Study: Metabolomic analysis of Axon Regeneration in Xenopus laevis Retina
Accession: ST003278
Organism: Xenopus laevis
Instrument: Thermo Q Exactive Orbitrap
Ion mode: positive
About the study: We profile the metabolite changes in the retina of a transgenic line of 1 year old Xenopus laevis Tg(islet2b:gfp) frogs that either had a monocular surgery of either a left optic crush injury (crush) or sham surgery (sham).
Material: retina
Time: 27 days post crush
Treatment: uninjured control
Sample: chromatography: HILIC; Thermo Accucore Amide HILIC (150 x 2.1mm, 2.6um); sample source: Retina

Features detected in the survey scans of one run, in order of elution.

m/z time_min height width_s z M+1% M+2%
352.3048 1.72 4.5e5 6 - - -
615.3255 1.72 4.5e5 7 - - -
429.3176 1.72 4.5e5 9 - - -
465.2601 1.72 4.4e5 9 - - -
242.2472 1.72 4.4e5 8 - - -
85.0765 1.72 4.4e5 8 - - -
516.3883 1.72 4.3e5 5 - - -
625.3906 1.72 4.3e5 6 - - -
202.1797 1.72 4.3e5 5 - - -
600.4664 1.72 4.3e5 5 - - -
240.9666 1.72 4.1e5 6 - - -
416.2842 1.72 4.1e5 8 - - -
200.2005 1.72 4.0e5 6 - - -
328.3200 1.72 4.0e5 7 - - -
334.2862 1.72 4.0e5 8 - - -
445.3124 1.72 4.0e5 5 - - -
401.2864 1.72 4.0e5 9 - - -
214.2161 1.72 3.9e5 5 - - -
280.1901 1.72 3.9e5 13 - - -
481.2607 1.72 3.9e5 7 - - -
473.3436 1.72 3.8e5 6 - - -
316.3203 1.72 3.8e5 8 - - -
399.2495 1.72 3.8e5 8 - - -
74.0719 1.72 3.8e5 5 - - -
736.5411 1.72 3.7e5 6 - - -
188.1641 1.72 3.7e5 6 - - -
193.1809 1.72 3.7e5 6 - - -
729.4172 1.72 3.7e5 6 - - -
174.1486 1.72 3.6e5 9 - - -
422.3829 1.72 3.6e5 6 - - -
547.3593 1.72 3.6e5 7 - - -
140.0680 1.72 3.5e5 6 - - -
200.2369 1.72 3.5e5 5 - - -
644.4927 1.72 3.5e5 5 - - -
405.2600 1.72 3.5e5 7 - - -
286.3098 1.72 3.5e5 5 - - -
174.1849 1.72 3.4e5 4 - - -
460.3104 1.72 3.4e5 7 - - -
511.0842 1.72 3.4e5 8 - - -
458.1438 1.72 3.4e5 9 - - -
586.4511 1.72 3.4e5 5 - - -
385.2913 1.72 3.4e5 6 - - -
117.1023 1.72 3.3e5 6 - - -
408.3673 1.72 3.3e5 5 - - -
138.0911 1.72 3.3e5 6 - - -
94.0655 1.72 3.2e5 6 - - -
289.1404 1.72 3.2e5 4 - - -
763.3776 1.72 3.2e5 6 - - -
155.1540 1.72 3.2e5 9 - - -
429.3715 1.72 3.2e5 9 - - -
474.2685 1.72 3.2e5 6 - - -
116.1434 1.72 3.2e5 10 - - -
545.2442 1.72 3.1e5 6 - - -
141.1020 1.72 3.1e5 5 - - -
130.1225 1.72 3.1e5 6 - - -
314.2163 1.72 3.1e5 6 - - -
255.1560 1.72 3.1e5 12 - - -
91.0536 1.72 3.1e5 6 - - -
286.2732 1.72 3.1e5 4 - - -
452.3936 1.72 3.0e5 6 - - -
155.1175 1.72 3.0e5 16 - - -
405.0523 1.72 3.0e5 7 - - -
358.2577 1.72 2.9e5 8 - - -
362.3044 1.72 2.9e5 5 - - -
658.5084 1.72 2.9e5 5 - - -
830.5003 1.72 2.9e5 8 - - -
181.1332 1.72 2.8e5 4 - - -
659.3515 1.72 2.8e5 6 - - -
206.0761 1.72 2.8e5 4 - - -
519.3281 1.72 2.8e5 7 - - -
453.1663 1.72 2.8e5 6 - - -
340.2569 1.72 2.8e5 8 - - -
550.3492 1.72 2.8e5 12 - - -
591.3854 1.72 2.8e5 5 - - -
669.4164 1.72 2.8e5 8 - - -
496.4194 1.72 2.7e5 5 - - -
572.4354 1.72 2.7e5 9 - - -
466.4090 1.72 2.7e5 10 - - -
371.2759 1.72 2.7e5 7 - - -
425.2860 1.72 2.7e5 12 - - -
578.9040 1.72 2.6e5 8 - - -
340.3929 1.72 2.6e5 9 - - -
99.0556 1.72 2.6e5 7 - - -
340.3566 1.72 2.5e5 10 - - -
354.2840 1.72 2.5e5 7 - - -
358.2427 1.72 2.5e5 8 - - -
796.5400 1.72 2.5e5 8 - - -
479.0943 1.72 2.4e5 10 - - -
276.2683 1.72 2.4e5 6 - - -
291.2155 1.72 2.4e5 7 - - -
525.2870 1.72 2.3e5 9 - - -
550.6273 1.72 2.3e5 5 - - -
516.3003 1.72 2.2e5 4 - - -
533.3434 1.72 2.1e5 7 - - -
209.0738 1.72 2.1e5 9 - - -
680.4785 1.74 3.6e5 8 - - -
224.1850 1.74 1.5e5 8 - - -
121.0163 1.76 3.9e5 6 - - -
118.0863 1.77 2.5e6 9 - - -
132.0030 1.77 1.4e6 4 - - -
222.1695 1.77 9.8e5 9 - - -
342.1009 1.77 4.5e5 9 - - -
233.1741 1.77 3.9e5 10 - - -
206.1018 1.77 3.5e5 14 - - -
252.1435 1.77 3.1e5 13 - - -
159.1125 1.77 3.1e5 13 - - -
278.2320 1.77 3.0e5 9 - - -
347.1297 1.77 2.7e5 6 - - -
391.1924 1.77 2.5e5 10 - - -
485.2439 1.77 2.1e5 5 - - -
168.1226 1.77 2.0e5 7 - - -
388.3927 1.77 1.9e5 12 - - -
418.2705 1.77 1.8e5 9 - - -
124.0868 1.77 1.4e5 12 - - -
431.2457 1.77 1.4e5 13 - - -
113.0710 1.77 1.3e5 9 - - -
284.3232 1.83 1.0e6 13 - - -
69.0453 1.84 2.2e6 4 - - -
100.1123 1.84 1.9e6 4 - - -
195.1223 1.84 1.7e6 4 - - -
102.1279 1.84 1.5e6 4 - - -
313.3203 1.84 1.3e6 4 - - -
462.2407 1.84 1.2e6 4 1 19 -
308.2422 1.84 1.1e6 4 - - -
708.5096 1.84 1.1e6 4 1 45 -
299.3049 1.84 1.0e6 4 - - -
271.2736 1.84 1.0e6 4 - - -
139.0499 1.84 9.9e5 4 - - -
564.3574 1.84 8.8e5 4 1 21 -
296.2424 1.84 8.6e5 14 - - -
258.2784 1.84 8.2e5 4 - - -
277.0769 1.84 7.6e5 4 - - -
250.2006 1.84 7.3e5 9 - - -
368.4240 1.84 6.8e5 5 - - -
301.2041 1.84 6.4e5 3 - - -
438.3777 1.84 5.4e5 5 - - -
472.3619 1.84 5.3e5 5 - - -
428.3358 1.84 5.2e5 7 - - -
484.1676 1.84 4.4e5 3 - - -
524.3149 1.84 4.4e5 3 - - -
350.3255 1.84 4.3e5 14 - - -
495.0889 1.84 4.1e5 3 - - -
358.2577 1.84 4.0e5 3 - - -
462.2966 1.84 3.9e5 6 - - -
334.2860 1.84 3.5e5 3 - - -
230.2472 1.84 3.5e5 4 - - -
336.3098 1.84 3.4e5 14 - - -
511.0842 1.84 3.3e5 4 - - -
452.3205 1.84 3.0e5 4 - - -
480.2884 1.84 3.0e5 5 - - -
432.2368 1.84 3.0e5 5 - - -
444.3074 1.84 3.0e5 4 - - -
350.1657 1.84 2.8e5 15 - - -
322.2943 1.84 2.8e5 4 - - -
479.2950 1.84 2.7e5 5 - - -
420.3305 1.84 2.7e5 9 - - -
557.1780 1.84 2.7e5 17 - - -
360.2369 1.84 2.6e5 8 - - -
241.1832 1.84 2.3e5 14 - - -
110.0714 1.84 2.2e5 10 - - -
390.2392 1.84 1.9e5 7 - - -
435.2690 1.84 1.9e5 7 - - -
536.3636 1.84 1.5e5 5 - - -
84.0578 1.86 7.5e5 5 - - -
106.0864 1.86 3.1e5 5 - - -
87.7037 1.86 1.5e5 17 - - -
82.0485 1.90 6.4e5 7 - - -
122.0811 1.90 2.4e5 71 - - -
789.3266 1.90 1.8e5 8 - - -
124.0759 1.91 1.4e5 23 - - -
87.6997 1.91 1.3e5 7 - - -
101.0711 1.93 4.6e5 186 - - -
87.7026 1.93 1.8e5 7 - - -
87.7042 1.93 1.6e5 12 - - -
96.0577 1.93 1.5e5 13 - - -
102.0551 1.97 2.2e6 6 - - -
87.7052 1.97 1.7e5 14 - - -
79.0421 1.97 1.4e5 143 - - -
100.0871 1.98 1.5e6 22 - - -
96.0640 1.98 8.4e5 43 - - -
83.0406 1.98 1.5e5 13 - - -
146.1172 2.04 1.9e6 6 - - -
344.2268 2.04 1.9e6 7 - - -
198.0972 2.04 1.5e6 6 - - -
325.1535 2.04 1.3e6 5 - - -
282.3147 2.04 1.1e6 6 1 26 -
488.3568 2.04 9.8e5 7 - - -
212.1486 2.04 9.8e5 50 - - -
167.1539 2.04 9.4e5 5 - - -
522.3176 2.04 8.8e5 6 1 28 27
139.1226 2.04 8.0e5 8 - - -
346.3094 2.04 7.8e5 5 - - -
476.3050 2.04 7.5e5 6 - - -
233.2006 2.04 7.4e5 5 - - -
654.3961 2.04 6.8e5 5 1 32 -
320.2882 2.04 6.4e5 8 - - -
115.1230 2.04 6.0e5 24 - - -
353.1442 2.04 5.7e5 6 1 26 -
217.1042 2.04 5.6e5 5 - - -
132.1017 2.04 5.5e5 7 - - -
